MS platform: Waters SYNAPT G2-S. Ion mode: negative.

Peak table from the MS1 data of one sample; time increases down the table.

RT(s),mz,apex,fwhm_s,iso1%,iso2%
112,200.002,7.0e2,8,-,-
112,305.089,6.2e2,6,-,-
112,389.071,6.1e2,10,-,-
112,282.064,5.6e2,8,-,-
113,240.051,1.7e3,6,-,-
113,335.044,1.4e3,9,-,-
113,264.091,1.3e3,6,-,-
113,366.124,6.1e2,6,-,-
113,170.082,5.9e2,6,-,-
113,321.064,4.8e2,8,-,-
113,625.137,3.4e2,7,-,-
113,444.130,2.7e2,11,-,-
113,218.048,2.4e2,16,-,-
114,292.086,1.8e3,7,-,-
114,291.018,1.7e3,7,-,-
114,184.061,1.5e3,4,-,-
114,596.162,1.3e3,3,-,-
114,367.067,6.1e2,8,-,-
114,354.084,5.5e2,4,-,-
115,380.956,1.7e3,4,-,-
115,216.087,1.6e3,5,-,-
115,159.032,1.6e3,4,-,-
115,245.012,1.5e3,4,-,-
115,243.135,1.2e3,7,-,-
115,642.078,1.1e3,4,-,-
115,262.986,1.0e3,8,-,-
115,598.089,9.5e2,7,-,-
115,283.988,8.8e2,6,-,-
115,347.135,8.7e2,8,-,-
115,479.032,6.2e2,4,-,-
115,183.114,4.2e2,4,-,-
116,331.049,1.5e3,5,-,-
116,325.096,1.5e3,4,-,-
116,303.018,1.4e3,5,-,-
116,255.050,1.2e3,4,-,-
116,157.014,1.0e3,7,-,-
116,332.045,9.9e2,5,-,-
116,317.033,8.6e2,13,-,-
116,227.141,7.8e2,5,-,-
116,450.143,7.7e2,5,-,-
117,217.108,1.7e3,7,-,-
117,280.086,1.4e3,7,-,-
117,187.061,1.2e3,7,-,-
117,356.068,9.2e2,9,-,-
117,342.086,8.7e2,8,-,-
117,210.077,6.8e2,9,-,-
117,359.094,6.3e2,4,-,-
117,363.129,5.4e2,7,-,-
117,375.130,4.5e2,12,-,-
117,165.019,4.4e2,18,-,-
117,405.176,3.2e2,10,-,-
118,275.023,1.8e3,4,-,-
118,234.973,1.2e3,6,-,-
118,351.032,1.2e3,3,-,-
118,393.082,1.1e3,6,-,-
118,639.120,8.2e2,4,-,-
118,337.150,7.9e2,3,-,-
118,316.151,7.8e2,7,-,-
118,225.076,6.6e2,7,-,-
118,429.139,4.3e2,8,-,-
118,281.111,4.2e2,4,-,-
118,180.066,4.1e2,11,-,-
118,611.160,3.4e2,6,-,-
118,336.111,2.4e2,10,-,-
119,350.946,1.7e3,6,-,-
119,193.035,1.6e3,6,-,-
119,258.007,1.6e3,3,-,-
119,187.007,1.6e3,6,-,-
119,594.155,1.6e3,4,-,-
119,303.145,1.6e3,5,-,-
119,107.049,1.3e3,6,-,-
119,311.124,1.1e3,4,-,-
119,319.100,1.1e3,3,-,-
119,389.146,9.3e2,4,-,-
119,612.066,8.9e2,5,-,-
119,514.994,7.4e2,6,-,-
119,178.051,6.0e2,9,-,-
119,311.076,5.5e2,6,-,-
119,607.130,5.0e2,5,-,-
119,361.148,3.7e2,10,-,-
119,173.081,3.4e2,4,-,-
119,392.137,2.8e2,13,-,-
120,149.026,1.8e3,5,-,-
120,335.135,1.7e3,9,23,-
120,228.033,1.7e3,3,-,-
120,305.033,1.6e3,8,-,-
120,373.098,1.4e3,3,-,-
120,145.014,1.1e3,8,-,-
120,270.008,1.1e3,7,-,-
120,124.040,1.0e3,4,-,-
120,463.001,6.2e2,5,-,-
120,512.107,5.1e2,5,-,-
120,322.095,4.9e2,6,-,-
120,310.953,4.3e2,5,-,-
120,268.952,4.0e2,5,-,-
120,305.160,3.7e2,13,-,-
121,301.056,1.8e3,5,-,-
121,343.104,7.0e2,8,-,-
121,336.118,5.2e2,7,-,-
121,379.160,3.8e2,22,-,-
